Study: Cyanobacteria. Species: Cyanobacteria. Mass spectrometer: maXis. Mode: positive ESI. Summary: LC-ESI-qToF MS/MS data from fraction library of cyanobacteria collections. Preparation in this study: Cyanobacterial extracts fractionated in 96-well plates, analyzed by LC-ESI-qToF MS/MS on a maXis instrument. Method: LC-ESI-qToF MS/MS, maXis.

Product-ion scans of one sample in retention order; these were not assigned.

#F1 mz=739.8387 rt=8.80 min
m/z | relative abundance
123.117 | 23.0
143.130 | 35.4
158.964 | 27.5
168.932 | 21.4
185.153 | 94.9
186.157 | 19.7
228.950 | 22.5
279.167 | 21.9
285.163 | 23.6
321.156 | 22.5
356.222 | 23.6
379.836 | 20.8
379.933 | 23.0
397.130 | 23.6
422.880 | 24.7
444.698 | 24.7
465.234 | 21.9
563.348 | 28.7
585.403 | 28.7
599.310 | 29.2
600.407 | 19.7
601.339 | 28.7
609.333 | 19.7
658.428 | 28.7
659.286 | 21.4
671.783 | 24.2
719.413 | 28.1
721.453 | 19.7
721.544 | 23.6
723.483 | 56.7
736.444 | 20.2
737.468 | 100.0
738.084 | 26.4

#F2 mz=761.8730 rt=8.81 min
m/z | relative abundance
211.147 | 25.7
215.179 | 29.0
243.096 | 23.7
265.126 | 25.0
288.923 | 44.8
298.150 | 29.6
299.185 | 24.4
320.886 | 27.0
326.273 | 26.3
362.931 | 26.3
398.230 | 23.0
405.333 | 32.9
407.085 | 26.3
419.182 | 23.7
425.171 | 40.2
447.282 | 30.3
447.737 | 25.0
465.342 | 35.5
470.360 | 27.6
549.278 | 24.4
560.862 | 26.3
605.370 | 27.6
626.302 | 36.9
638.858 | 24.4
684.199 | 23.0
690.485 | 26.3
693.909 | 26.3
702.057 | 35.5
711.531 | 24.4
714.294 | 23.7
714.437 | 27.0
739.274 | 36.2
757.005 | 26.3
757.480 | 32.9
758.488 | 93.5
759.500 | 100.0

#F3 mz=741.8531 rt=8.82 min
m/z | relative abundance
128.071 | 35.8
158.964 | 40.4
185.150 | 69.7
185.886 | 37.6
203.004 | 51.4
203.112 | 38.5
263.163 | 34.9
269.965 | 48.6
276.239 | 37.6
278.841 | 37.6
280.948 | 34.9
320.868 | 36.7
337.247 | 41.3
339.230 | 41.3
383.128 | 43.1
386.191 | 34.9
414.271 | 43.1
472.905 | 35.8
506.304 | 34.9
534.862 | 37.6
585.400 | 52.3
603.346 | 34.9
607.380 | 35.8
609.333 | 39.5
621.287 | 42.2
633.392 | 38.5
657.392 | 44.0
669.472 | 38.5
699.250 | 54.1
700.287 | 47.7
723.488 | 78.9
724.491 | 34.9
725.473 | 47.7
737.452 | 35.8
738.469 | 55.1
739.471 | 100.0

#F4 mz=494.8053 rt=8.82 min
m/z | relative abundance
141.147 | 60.3
152.983 | 65.7
158.964 | 57.5
169.222 | 58.9
220.937 | 71.2
231.928 | 71.2
242.284 | 56.2
243.282 | 58.9
261.130 | 63.0
270.309 | 53.4
285.177 | 58.9
288.922 | 100.0
289.920 | 69.9
293.128 | 60.3
294.936 | 54.8
301.074 | 56.2
362.919 | 60.3
414.299 | 69.9
440.930 | 52.0
453.257 | 56.2
464.539 | 50.7
472.909 | 58.9
479.505 | 47.9

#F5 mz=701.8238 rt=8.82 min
m/z | relative abundance
158.963 | 45.3
165.126 | 58.8
201.086 | 42.2
220.938 | 54.6
226.950 | 100.0
227.949 | 36.1
286.098 | 36.1
294.929 | 34.0
301.250 | 37.1
315.201 | 37.1
319.138 | 47.4
344.232 | 37.1
362.916 | 41.2
385.800 | 41.2
419.222 | 46.4
430.916 | 59.8
493.032 | 39.2
499.908 | 38.1
562.352 | 41.2
566.883 | 32.0
570.697 | 37.1
573.567 | 45.3
595.100 | 39.2
603.698 | 37.1
616.510 | 51.5
659.297 | 38.1
681.477 | 32.0
684.517 | 41.2
699.477 | 97.9

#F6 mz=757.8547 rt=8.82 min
m/z | relative abundance
158.964 | 25.6
185.154 | 48.7
186.152 | 22.4
187.103 | 27.6
220.935 | 26.3
226.949 | 50.6
267.151 | 34.6
288.922 | 33.3
309.081 | 34.0
330.908 | 25.6
336.914 | 26.3
347.118 | 30.8
391.215 | 30.8
433.346 | 26.9
472.347 | 26.3
473.361 | 19.2
511.129 | 25.0
526.771 | 22.4
531.343 | 19.2
543.358 | 26.3
554.996 | 23.1
603.377 | 17.9
621.917 | 23.1
636.777 | 23.1
648.712 | 26.9
680.192 | 26.3
680.883 | 26.9
686.413 | 23.7
697.336 | 25.0
739.463 | 23.7
754.465 | 26.9
755.469 | 100.0

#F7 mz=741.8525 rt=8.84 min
m/z | relative abundance
140.066 | 21.6
158.964 | 42.3
160.145 | 27.3
165.131 | 27.3
200.965 | 21.6
226.947 | 44.3
227.171 | 23.2
262.927 | 23.2
272.120 | 28.3
294.932 | 22.2
336.939 | 26.3
343.217 | 23.7
430.901 | 30.9
513.375 | 23.2
530.576 | 24.2
537.404 | 27.3
556.445 | 22.7
567.411 | 23.2
601.343 | 25.8
604.362 | 33.0
605.357 | 37.1
608.934 | 27.3
627.392 | 27.3
661.981 | 22.7
662.964 | 23.2
677.822 | 23.2
705.475 | 22.2
713.538 | 22.2
718.991 | 32.5
723.482 | 68.0
723.536 | 29.4
724.485 | 35.0
727.526 | 28.3
738.466 | 25.2
739.473 | 100.0
739.587 | 23.2

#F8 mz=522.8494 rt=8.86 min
m/z | relative abundance
158.966 | 64.9
226.937 | 68.4
232.125 | 73.7
252.137 | 93.0
252.871 | 64.9
270.316 | 84.2
281.128 | 66.7
282.126 | 64.9
290.923 | 84.2
318.988 | 71.9
423.248 | 63.2
425.182 | 68.4
446.865 | 61.4
466.302 | 63.2
485.338 | 73.7
489.027 | 100.0
490.925 | 73.7
506.513 | 70.2
517.277 | 66.7
520.561 | 49.1
521.171 | 75.5
521.303 | 64.9

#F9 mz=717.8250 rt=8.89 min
m/z | relative abundance
226.947 | 53.8
237.923 | 42.9
238.160 | 36.1
242.925 | 46.2
246.123 | 40.3
265.877 | 34.4
292.892 | 33.6
343.150 | 34.4
352.898 | 31.9
359.224 | 35.3
375.203 | 34.4
395.109 | 31.9
398.900 | 37.8
466.525 | 35.3
473.141 | 43.7
477.379 | 31.9
500.766 | 43.7
559.350 | 100.0
563.630 | 36.1
594.797 | 35.3
607.809 | 36.1
617.789 | 34.4
623.499 | 31.9
626.877 | 33.6
664.685 | 37.0
668.492 | 31.9
677.691 | 38.6
687.798 | 33.6
688.461 | 47.1
690.734 | 37.0
699.368 | 32.8
703.436 | 41.2
703.511 | 37.8
715.376 | 32.8
715.412 | 35.3
715.486 | 56.3

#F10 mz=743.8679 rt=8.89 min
m/z | relative abundance
90.889 | 8.9
90.982 | 10.1
129.984 | 9.5
132.987 | 9.3
163.140 | 9.1
179.021 | 10.3
226.955 | 11.2
309.281 | 7.8
389.678 | 13.1
391.215 | 8.0
421.162 | 7.8
424.887 | 9.5
468.879 | 8.0
475.200 | 7.6
483.223 | 9.1
489.859 | 7.6
496.824 | 7.6
536.956 | 8.6
584.741 | 8.0
585.343 | 7.6
604.400 | 7.4
607.446 | 8.6
618.634 | 7.4
627.350 | 7.8
705.655 | 8.4
722.467 | 7.6
723.527 | 8.0
724.458 | 9.5
726.956 | 7.6
727.503 | 7.4
731.474 | 7.4
740.492 | 13.9
741.144 | 7.4
741.491 | 100.0
741.633 | 10.5
741.952 | 8.9

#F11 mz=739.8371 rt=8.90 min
m/z | relative abundance
133.978 | 47.9
158.973 | 42.5
175.954 | 47.9
179.139 | 45.7
186.157 | 55.3
221.118 | 38.3
221.147 | 72.3
262.920 | 37.2
271.077 | 40.4
275.171 | 38.3
292.888 | 43.6
294.132 | 41.5
308.150 | 38.3
309.272 | 45.7
311.183 | 52.1
317.132 | 38.3
391.214 | 37.2
399.206 | 41.5
411.310 | 62.7
430.914 | 40.4
442.844 | 43.6
529.654 | 38.3
534.942 | 46.8
554.877 | 52.1
589.369 | 39.3
601.000 | 48.9
604.894 | 63.8
610.982 | 38.3
671.309 | 39.3
682.756 | 44.7
719.566 | 57.4
721.499 | 44.7
723.481 | 50.0
725.835 | 43.6
736.454 | 44.7
737.457 | 100.0

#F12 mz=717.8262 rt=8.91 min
m/z | relative abundance
108.053 | 38.7
158.960 | 36.8
185.149 | 42.5
186.154 | 44.3
242.869 | 43.4
301.228 | 42.5
343.136 | 50.9
362.913 | 37.7
369.200 | 50.9
378.289 | 34.9
381.291 | 67.0
392.803 | 34.9
395.838 | 38.7
446.898 | 38.7
466.530 | 38.7
467.566 | 36.8
489.393 | 41.5
512.865 | 37.7
533.831 | 42.5
542.258 | 43.4
559.343 | 52.8
582.986 | 34.9
591.991 | 53.8
596.448 | 39.6
655.079 | 37.7
679.422 | 39.6
681.478 | 39.6
683.552 | 37.7
684.916 | 37.7
703.519 | 100.0
704.546 | 60.4
714.413 | 43.4
714.459 | 56.6
714.850 | 43.4
714.973 | 37.7
715.558 | 39.6

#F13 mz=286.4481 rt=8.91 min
m/z | relative abundance
107.083 | 78.7
171.979 | 46.2
268.294 | 42.5
269.167 | 50.0
283.857 | 48.7
284.236 | 57.5
284.283 | 100.0
284.332 | 41.3

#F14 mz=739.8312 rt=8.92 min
m/z | relative abundance
226.949 | 55.0
278.890 | 76.7
294.133 | 63.3
350.264 | 75.0
391.200 | 58.3
408.092 | 63.3
414.177 | 61.7
415.437 | 58.3
415.814 | 66.6
430.913 | 63.3
447.222 | 65.0
466.887 | 58.3
499.156 | 51.7
505.658 | 71.7
585.411 | 53.3
605.389 | 61.7
624.305 | 80.0
627.346 | 58.3
650.080 | 71.7
693.718 | 60.0
696.373 | 68.3
723.483 | 56.6
725.494 | 58.3
735.214 | 65.0
736.469 | 55.0
737.390 | 40.0
737.460 | 100.0

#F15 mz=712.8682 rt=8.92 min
m/z | relative abundance
183.991 | 70.6
185.149 | 100.0
185.213 | 72.0
186.154 | 49.3
226.937 | 48.0
252.874 | 46.7
288.929 | 53.3
301.217 | 48.0
313.169 | 49.3
336.924 | 56.0
371.122 | 48.0
371.210 | 52.0
396.257 | 50.6
400.204 | 49.3
401.870 | 58.6
415.198 | 52.0
417.252 | 61.3
431.138 | 45.3
437.183 | 62.6
466.539 | 56.0
524.242 | 49.3
565.062 | 56.0
574.171 | 53.3
647.407 | 45.3
668.225 | 52.0

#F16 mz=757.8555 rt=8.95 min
m/z | relative abundance
54.012 | 24.5
231.083 | 26.6
264.258 | 24.5
345.152 | 32.9
357.150 | 25.2
360.289 | 29.4
362.237 | 25.2
391.212 | 30.1
400.093 | 24.5
422.246 | 26.6
434.265 | 25.9
459.326 | 25.9
558.823 | 29.4
559.406 | 30.1
600.392 | 30.8
606.374 | 25.2
627.108 | 25.2
642.422 | 25.2
690.437 | 26.6
692.368 | 26.6
719.386 | 30.1
723.421 | 31.5
726.490 | 30.8
737.424 | 25.9
739.478 | 63.0
740.505 | 48.3
741.481 | 58.1
743.475 | 23.8
754.422 | 26.6
754.460 | 52.5
755.467 | 100.0

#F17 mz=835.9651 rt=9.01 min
m/z | relative abundance
290.170 | 5.8
429.270 | 7.8
568.371 | 100.0
569.374 | 32.7
570.377 | 4.9

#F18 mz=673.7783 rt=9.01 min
m/z | relative abundance
125.022 | 61.1
158.961 | 35.0
176.142 | 46.6
177.107 | 48.5
185.148 | 52.4
226.949 | 100.0
301.114 | 40.8
301.166 | 42.7
330.917 | 39.8
356.728 | 37.8
357.010 | 42.7
364.938 | 40.8
367.168 | 36.9
367.206 | 34.0
397.343 | 36.9
413.828 | 35.0
417.146 | 38.8
417.341 | 38.8
425.034 | 34.0
430.916 | 45.6
448.359 | 37.8
452.730 | 43.7
472.901 | 30.1
496.842 | 35.9
504.222 | 45.6
514.420 | 34.0
514.763 | 35.0
542.837 | 41.8
566.894 | 47.6
575.267 | 40.8
607.377 | 34.0
625.786 | 50.5
651.048 | 40.8
670.448 | 42.7
671.391 | 53.4

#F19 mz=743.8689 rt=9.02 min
m/z | relative abundance
109.102 | 13.1
158.956 | 15.5
259.130 | 13.7
294.938 | 14.8
296.087 | 14.8
301.213 | 11.3
301.715 | 24.4
321.227 | 14.8
323.206 | 13.7
337.845 | 13.4
391.274 | 12.0
446.334 | 13.4
505.331 | 12.4
605.358 | 15.5
661.032 | 12.0
673.449 | 27.1
674.455 | 12.4
687.412 | 16.5
696.745 | 16.1
726.497 | 8.6
727.477 | 9.3
731.646 | 12.7
739.969 | 13.1
740.868 | 12.7
741.492 | 100.0

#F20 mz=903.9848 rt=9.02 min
m/z | relative abundance
123.938 | 7.3
158.963 | 8.8
226.949 | 32.0
227.957 | 7.3
232.892 | 9.2
273.174 | 7.5
294.931 | 8.4
298.118 | 9.0
317.043 | 7.7
329.045 | 8.8
360.356 | 7.9
367.088 | 8.2
388.846 | 8.2
460.993 | 8.6
470.298 | 8.2
488.886 | 8.6
517.258 | 8.2
538.811 | 9.0
550.130 | 7.5
566.904 | 7.5
568.374 | 8.2
569.374 | 14.4
638.795 | 7.9
702.851 | 14.2
703.368 | 7.7
711.428 | 8.6
764.868 | 9.2
803.021 | 12.3
834.936 | 8.8
835.554 | 100.0
836.422 | 8.2
836.555 | 75.5
837.562 | 26.4
839.006 | 10.0
846.058 | 8.4
869.484 | 9.8

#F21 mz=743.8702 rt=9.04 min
m/z | relative abundance
163.109 | 9.8
177.086 | 11.3
193.080 | 10.3
200.953 | 14.3
208.150 | 8.8
226.949 | 18.8
233.075 | 10.8
276.960 | 10.3
309.945 | 9.5
320.867 | 11.3
337.118 | 8.8
346.098 | 11.5
391.282 | 9.3
410.141 | 9.8
425.149 | 9.5
437.180 | 10.5
472.895 | 8.8
525.427 | 10.8
545.369 | 11.0
580.213 | 9.3
606.363 | 9.0
620.903 | 10.0
631.378 | 8.8
673.435 | 10.3
682.236 | 11.0
723.488 | 8.3
725.488 | 16.3
728.052 | 13.3
736.877 | 14.8
739.474 | 8.8
740.471 | 19.3
740.738 | 9.5
741.402 | 9.3
741.489 | 100.0
741.610 | 12.0
742.339 | 9.0

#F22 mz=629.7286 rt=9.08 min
m/z | relative abundance
169.084 | 58.7
220.943 | 69.3
226.951 | 93.3
295.195 | 48.0
316.184 | 60.0
424.887 | 100.0
430.913 | 54.7
487.871 | 46.7
492.815 | 64.0
522.768 | 56.0
566.516 | 57.3
625.315 | 52.0
626.340 | 48.0

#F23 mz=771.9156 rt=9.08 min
m/z | relative abundance
158.960 | 40.2
226.948 | 77.8
303.083 | 38.5
312.142 | 29.9
335.830 | 47.9
359.202 | 38.5
362.929 | 51.3
399.246 | 33.3
420.877 | 37.6
430.910 | 100.0
436.856 | 44.4
457.089 | 35.9
484.283 | 31.6
495.575 | 39.3
498.900 | 35.1
499.147 | 32.5
500.909 | 33.3
513.361 | 29.9
553.244 | 30.8
567.880 | 27.3
587.034 | 38.5
628.523 | 41.0
727.555 | 85.4
728.556 | 32.5
739.505 | 45.3
749.838 | 35.9
756.358 | 33.3
758.751 | 33.3
768.523 | 33.3
769.520 | 73.5

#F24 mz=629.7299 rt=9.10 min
m/z | relative abundance
206.148 | 47.1
220.931 | 52.9
226.947 | 68.6
277.218 | 29.7
288.922 | 100.0
308.154 | 40.5
315.190 | 33.9
320.265 | 46.3
324.101 | 35.5
328.230 | 37.2
349.215 | 43.8
350.279 | 43.0
358.965 | 37.2
371.152 | 33.9
392.078 | 32.2
397.145 | 37.2
415.376 | 33.1
422.929 | 29.7
424.904 | 29.7
427.273 | 32.2
432.927 | 33.1
437.905 | 33.1
458.336 | 29.7
463.261 | 36.3
471.300 | 69.4
492.170 | 41.3
512.257 | 31.4
532.810 | 36.3
554.372 | 37.2
559.980 | 38.0
587.396 | 33.1
592.901 | 30.6
597.319 | 38.0
603.809 | 33.1
627.381 | 35.5
627.423 | 42.2

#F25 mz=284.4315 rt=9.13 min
m/z | relative abundance
77.064 | 23.4
96.979 | 23.9
100.072 | 24.5
102.088 | 47.4
111.081 | 25.0
114.094 | 28.2
115.073 | 44.2
116.107 | 46.8
121.100 | 25.5
130.121 | 23.4
142.127 | 35.1
154.126 | 23.9
157.120 | 42.0
163.141 | 42.0
165.108 | 27.1
165.164 | 24.5
167.144 | 22.9
171.136 | 34.6
177.163 | 29.3
181.159 | 25.0
181.195 | 23.4
186.176 | 22.3
191.175 | 24.5
193.872 | 25.0
200.203 | 28.7
205.158 | 24.5
209.187 | 28.7
229.812 | 26.6
232.265 | 23.4
241.256 | 22.9
247.239 | 100.0
265.213 | 23.9
265.251 | 77.7
268.293 | 46.3
282.036 | 24.5
282.279 | 28.2

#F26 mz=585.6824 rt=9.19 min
m/z | relative abundance
212.113 | 80.4
216.922 | 68.6
245.128 | 92.1
269.034 | 82.3
283.270 | 84.3
301.142 | 90.2
358.795 | 70.6
358.968 | 68.6
378.893 | 76.5
379.921 | 80.4
427.265 | 68.6
448.958 | 68.6
476.268 | 68.6
485.360 | 86.3
487.304 | 82.3
495.969 | 90.2
523.787 | 68.6
542.281 | 100.0
545.227 | 78.4
570.353 | 78.4
570.439 | 92.1
574.218 | 72.5
582.641 | 78.4
583.363 | 86.3

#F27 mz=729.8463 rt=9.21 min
m/z | relative abundance
187.111 | 64.1
191.142 | 62.8
202.004 | 73.0
226.949 | 100.0
243.962 | 48.7
288.914 | 44.9
301.889 | 46.2
317.161 | 51.3
347.218 | 48.7
364.035 | 41.0
369.296 | 52.6
406.218 | 55.1
430.951 | 47.4
431.256 | 44.9
453.146 | 53.8
468.540 | 56.4
471.137 | 61.5
489.147 | 46.2
494.570 | 46.2
494.880 | 44.9
540.328 | 44.9
588.439 | 56.4
593.358 | 57.7
605.370 | 76.9
629.846 | 46.2
636.094 | 52.6
648.494 | 69.2
685.437 | 52.6
686.455 | 48.7
695.445 | 47.4
727.463 | 75.7

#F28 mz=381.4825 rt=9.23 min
m/z | relative abundance
109.096 | 69.0
171.023 | 77.6
193.051 | 60.3
243.012 | 70.7
249.130 | 82.7
262.224 | 77.6
301.219 | 93.1
304.182 | 77.6
341.153 | 86.2
347.140 | 74.1
350.276 | 96.5
370.222 | 100.0
371.218 | 67.2
379.227 | 65.5

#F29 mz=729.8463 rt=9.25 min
m/z | relative abundance
121.100 | 28.4
122.140 | 22.9
141.015 | 24.1
149.136 | 37.1
158.961 | 22.9
171.802 | 26.6
219.901 | 25.9
220.961 | 33.4
226.949 | 22.9
299.192 | 23.5
304.266 | 25.3
328.253 | 22.9
332.956 | 25.3
381.298 | 25.3
423.342 | 54.3
424.347 | 24.7
443.298 | 23.5
486.151 | 34.0
492.873 | 24.1
505.319 | 46.9
506.788 | 24.1
566.886 | 26.6
600.305 | 27.8
606.473 | 23.5
610.080 | 21.6
631.391 | 26.6
685.429 | 32.7
685.511 | 43.2
686.428 | 40.7
693.369 | 24.1
708.986 | 22.2
717.370 | 22.2
724.412 | 22.2
727.275 | 25.9
727.454 | 100.0
727.988 | 22.2

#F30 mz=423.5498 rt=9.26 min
m/z | relative abundance
80.010 | 57.5
166.014 | 46.2
175.154 | 45.0
177.153 | 50.0
197.986 | 43.8
203.049 | 55.0
204.182 | 50.0
208.119 | 45.0
209.056 | 46.2
216.922 | 61.3
220.932 | 52.5
288.918 | 100.0
337.210 | 45.0
356.782 | 57.5
357.918 | 46.2
359.225 | 58.8
367.295 | 53.8
376.991 | 51.3
405.333 | 51.3
419.287 | 45.0
421.224 | 70.0
421.278 | 48.8

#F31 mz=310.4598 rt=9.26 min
m/z | relative abundance
48.995 | 22.1
72.093 | 17.9
84.959 | 15.7
97.099 | 22.9
107.085 | 16.4
109.098 | 24.0
123.116 | 14.9
125.092 | 19.1
135.118 | 20.6
137.131 | 21.0
139.109 | 36.6
140.113 | 18.7
142.122 | 17.6
149.134 | 27.9
153.165 | 14.9
158.114 | 16.0
158.964 | 17.2
164.153 | 15.3
167.873 | 16.8
170.155 | 15.3
177.177 | 17.9
179.179 | 16.0
184.165 | 13.7
191.178 | 35.9
198.182 | 15.7
208.176 | 21.0
212.200 | 33.2
220.128 | 13.7
251.270 | 15.3
254.252 | 34.0
255.247 | 15.7
275.274 | 56.1
276.280 | 16.0
289.690 | 18.3
293.286 | 100.0
308.150 | 17.6

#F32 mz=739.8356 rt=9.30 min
m/z | relative abundance
158.961 | 44.7
181.994 | 34.2
217.159 | 35.8
226.950 | 83.7
227.954 | 34.2
235.209 | 35.0
261.000 | 43.9
262.920 | 34.2
264.930 | 39.0
357.281 | 36.6
361.198 | 51.2
381.292 | 57.7
387.215 | 35.8
430.911 | 53.7
435.281 | 40.6
439.142 | 37.4
443.892 | 37.4
466.968 | 35.0
527.372 | 34.2
544.586 | 35.0
586.408 | 82.9
603.360 | 39.8
606.386 | 37.4
608.860 | 38.2
629.363 | 48.0
631.370 | 66.7
632.375 | 42.3
688.586 | 44.7
697.649 | 33.3
703.437 | 35.8
707.146 | 38.2
723.485 | 100.0
725.484 | 43.1
725.518 | 57.7
736.564 | 36.6
737.459 | 61.8

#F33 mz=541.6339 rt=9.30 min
m/z | relative abundance
132.101 | 75.7
164.936 | 65.2
200.857 | 59.1
235.129 | 71.2
288.978 | 59.1
311.302 | 98.5
361.918 | 56.1
383.240 | 60.6
389.258 | 54.5
403.075 | 65.2
445.473 | 62.1
451.795 | 54.5
467.536 | 53.0
474.155 | 66.7
498.000 | 83.3
522.353 | 62.1
524.807 | 81.8
539.009 | 100.0
539.259 | 75.7

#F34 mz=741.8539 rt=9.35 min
m/z | relative abundance
186.117 | 77.1
200.957 | 54.2
218.961 | 44.6
226.953 | 60.2
252.882 | 44.6
270.888 | 54.2
293.039 | 54.2
315.169 | 51.8
321.863 | 44.6
335.181 | 59.0
339.244 | 49.4
349.178 | 48.2
362.870 | 50.6
377.169 | 47.0
386.242 | 54.2
387.236 | 54.2
391.213 | 53.0
447.329 | 71.0
473.329 | 61.4
474.351 | 50.6
505.319 | 85.5
507.155 | 44.6
524.535 | 71.0
545.396 | 53.0
548.201 | 47.0
548.355 | 89.1
577.452 | 51.8
629.357 | 48.2
630.381 | 50.6
659.312 | 54.2
679.637 | 45.8
719.445 | 44.6
723.491 | 54.2
738.455 | 89.1
739.379 | 44.6
739.479 | 100.0

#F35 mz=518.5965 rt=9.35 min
m/z | relative abundance
147.109 | 67.3
186.125 | 76.4
235.206 | 92.8
250.876 | 89.1
268.297 | 72.8
316.846 | 70.9
352.862 | 74.6
366.987 | 72.8
381.295 | 69.1
397.079 | 100.0
444.262 | 76.4
479.357 | 85.5
482.302 | 72.8
483.802 | 74.6
515.325 | 63.7
515.397 | 70.9

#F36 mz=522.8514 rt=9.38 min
m/z | relative abundance
165.123 | 67.9
184.889 | 75.5
271.323 | 69.8
314.199 | 69.8
388.859 | 88.7
391.323 | 69.8
393.108 | 90.6
394.438 | 73.6
399.238 | 75.5
407.824 | 67.9
455.338 | 100.0
485.351 | 64.2
509.362 | 83.0
520.581 | 94.3

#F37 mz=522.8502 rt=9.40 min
m/z | relative abundance
119.885 | 45.1
147.128 | 68.3
152.147 | 72.0
156.985 | 46.3
237.081 | 48.8
254.047 | 42.7
270.314 | 100.0
297.075 | 57.3
304.894 | 56.1
320.859 | 35.4
321.860 | 54.9
339.241 | 48.8
350.895 | 43.9
381.292 | 45.1
384.687 | 54.9
385.184 | 58.5
414.028 | 59.7
416.769 | 52.5
452.875 | 53.7
454.711 | 53.7
456.860 | 53.7
476.985 | 54.9
481.337 | 45.1
485.217 | 47.6
503.313 | 47.6
509.390 | 57.3
518.573 | 50.0
519.829 | 58.5
520.390 | 40.2
520.574 | 50.0

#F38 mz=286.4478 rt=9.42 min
m/z | relative abundance
123.059 | 27.9
132.030 | 28.5
133.990 | 27.2
149.068 | 28.5
172.839 | 24.7
174.861 | 38.0
185.208 | 25.9
205.980 | 24.7
220.931 | 24.1
242.994 | 22.8
246.180 | 31.6
249.020 | 25.3
251.018 | 29.1
254.142 | 38.6
265.767 | 27.2
268.299 | 20.3
284.293 | 100.0
284.334 | 55.7

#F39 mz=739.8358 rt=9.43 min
m/z | relative abundance
141.126 | 51.1
174.026 | 45.4
226.951 | 100.0
265.923 | 47.7
268.855 | 55.7
306.143 | 40.9
339.303 | 60.2
356.906 | 43.2
362.918 | 54.6
373.168 | 45.4
391.221 | 47.7
403.816 | 43.2
405.221 | 50.0
409.280 | 55.7
423.875 | 55.7
443.302 | 44.3
444.081 | 40.9
472.923 | 42.1
473.355 | 43.2
489.398 | 43.2
494.572 | 62.5
496.342 | 50.0
505.355 | 46.6
522.737 | 51.1
535.336 | 44.3
551.033 | 42.1
598.303 | 50.0
603.348 | 40.9
632.371 | 45.4
632.676 | 55.7
674.790 | 50.0
692.452 | 47.7
706.496 | 43.2
735.459 | 44.3
736.442 | 45.4
737.458 | 83.0

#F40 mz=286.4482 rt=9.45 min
m/z | relative abundance
109.100 | 68.1
185.097 | 45.1
187.019 | 51.7
187.166 | 47.2
220.866 | 44.0
226.742 | 41.8
243.877 | 50.6
268.082 | 59.3
268.160 | 63.8
268.299 | 80.2
268.949 | 38.5
284.166 | 46.2
284.296 | 100.0
